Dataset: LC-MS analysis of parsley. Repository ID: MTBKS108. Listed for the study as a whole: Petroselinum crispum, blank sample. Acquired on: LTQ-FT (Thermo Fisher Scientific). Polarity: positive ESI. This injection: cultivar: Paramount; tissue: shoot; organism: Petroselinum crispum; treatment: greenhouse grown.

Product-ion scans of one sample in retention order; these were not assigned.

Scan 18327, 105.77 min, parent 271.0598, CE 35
- 116.928, int 0.155
- 138.044, int 1.000
- 152.977, int 0.315
- 155.127, int 0.168
- 169.110, int 0.090
- 197.048, int 0.098
- 200.948, int 0.129
- 202.934, int 0.121
- 211.085, int 0.208
- 212.901, int 0.148
- 218.884, int 0.095
- 225.081, int 0.094
- 227.173, int 0.084
- 228.146, int 0.122
- 229.036, int 0.452
- 229.874, int 0.223
- 230.907, int 0.425
- 242.163, int 0.195
- 243.051, int 0.353
- 247.781, int 0.104
- 253.062, int 0.744
- 254.141, int 0.257

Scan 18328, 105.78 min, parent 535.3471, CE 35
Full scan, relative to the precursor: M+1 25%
- 265.197, int 0.054
- 267.072, int 0.198
- 281.018, int 0.532
- 401.770, int 0.035
- 410.362, int 0.037
- 450.978, int 0.030
- 460.798, int 0.072
- 472.896, int 0.041
- 474.936, int 0.064
- 476.720, int 0.151
- 483.287, int 0.029
- 488.255, int 0.030
- 491.851, int 0.033
- 492.942, int 0.041
- 498.602, int 0.044
- 504.578, int 0.069
- 517.098, int 0.064
- 517.709, int 0.037
- 519.394, int 1.000
- 520.544, int 0.032
- 522.916, int 0.050
- 526.140, int 0.047

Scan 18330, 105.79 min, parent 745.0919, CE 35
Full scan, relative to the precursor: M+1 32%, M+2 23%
- 437.833, int 0.056
- 536.761, int 0.062
- 553.584, int 0.075
- 571.737, int 0.036
- 611.399, int 0.028
- 616.258, int 0.089
- 669.625, int 0.043
- 672.889, int 0.059
- 674.664, int 0.091
- 687.108, int 0.025
- 699.456, int 0.144
- 705.002, int 1.000
- 705.644, int 0.048
- 708.221, int 0.028
- 714.050, int 0.108
- 722.226, int 0.217
- 723.224, int 0.055
- 723.971, int 0.076
- 727.585, int 0.072

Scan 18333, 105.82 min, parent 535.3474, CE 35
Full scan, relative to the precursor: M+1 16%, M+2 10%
- 267.008, int 0.100
- 281.059, int 0.363
- 287.188, int 0.026
- 298.803, int 0.023
- 320.179, int 0.031
- 386.988, int 0.031
- 437.004, int 0.025
- 461.545, int 0.023
- 466.657, int 0.027
- 476.858, int 0.111
- 478.532, int 0.030
- 491.115, int 0.039
- 492.857, int 0.023
- 494.032, int 0.046
- 503.360, int 0.026
- 506.810, int 0.029
- 507.841, int 0.032
- 512.279, int 0.030
- 517.209, int 0.043
- 519.296, int 1.000
- 520.529, int 0.037
- 525.983, int 0.074

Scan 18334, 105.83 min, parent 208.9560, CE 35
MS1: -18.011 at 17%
- 190.951, int 1.000
- 193.053, int 0.062

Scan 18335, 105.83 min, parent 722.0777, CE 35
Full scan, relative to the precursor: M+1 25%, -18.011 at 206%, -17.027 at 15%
- 528.033, int 0.623
- 638.683, int 1.000
- 668.054, int 0.570
- 676.402, int 0.309
- 677.651, int 0.786
- 707.707, int 0.435
- 718.437, int 0.600

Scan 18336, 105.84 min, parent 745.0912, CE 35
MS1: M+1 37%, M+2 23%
- 310.340, int 0.088
- 498.157, int 0.196
- 589.862, int 0.097
- 629.525, int 0.127
- 657.575, int 0.203
- 670.974, int 0.126
- 687.137, int 0.073
- 702.142, int 0.175
- 704.956, int 1.000
- 720.872, int 0.132
- 722.342, int 0.137
- 731.163, int 0.093
- 737.297, int 0.235

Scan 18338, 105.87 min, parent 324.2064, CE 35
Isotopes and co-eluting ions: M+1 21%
- 212.091, int 0.033
- 268.120, int 1.000
- 305.913, int 0.040

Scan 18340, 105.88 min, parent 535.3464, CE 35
- 265.076, int 0.064
- 281.044, int 0.460
- 353.953, int 0.044
- 391.900, int 0.027
- 434.685, int 0.040
- 442.653, int 0.047
- 461.557, int 0.049
- 462.840, int 0.021
- 464.964, int 0.041
- 466.924, int 0.026
- 476.809, int 0.190
- 479.156, int 0.022
- 490.915, int 0.064
- 492.377, int 0.103
- 506.049, int 0.027
- 511.907, int 0.050
- 512.873, int 0.122
- 516.812, int 0.111
- 517.748, int 0.109
- 518.708, int 0.156
- 519.414, int 1.000
- 526.294, int 0.123

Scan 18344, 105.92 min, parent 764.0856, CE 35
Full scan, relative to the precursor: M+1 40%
- 426.280, int 0.024
- 485.940, int 0.061
- 572.152, int 0.089
- 673.836, int 0.040
- 703.922, int 1.000
- 704.628, int 0.041
- 721.741, int 0.025

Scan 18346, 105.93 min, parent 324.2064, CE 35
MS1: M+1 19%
- 268.126, int 1.000
- 305.741, int 0.037

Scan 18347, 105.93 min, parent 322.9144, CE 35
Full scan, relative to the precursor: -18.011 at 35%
- 201.960, int 0.030
- 204.118, int 0.036
- 229.763, int 0.041
- 247.112, int 0.040
- 263.047, int 0.089
- 264.063, int 0.034
- 271.166, int 0.030
- 276.010, int 0.134
- 276.964, int 0.097
- 280.054, int 0.069
- 281.204, int 0.053
- 287.116, int 0.036
- 289.235, int 0.051
- 292.806, int 0.081
- 294.038, int 0.036
- 295.849, int 0.119
- 304.332, int 0.353
- 305.054, int 1.000
- 307.908, int 0.123
- 313.183, int 0.028
- 314.129, int 0.063
- 317.300, int 0.059
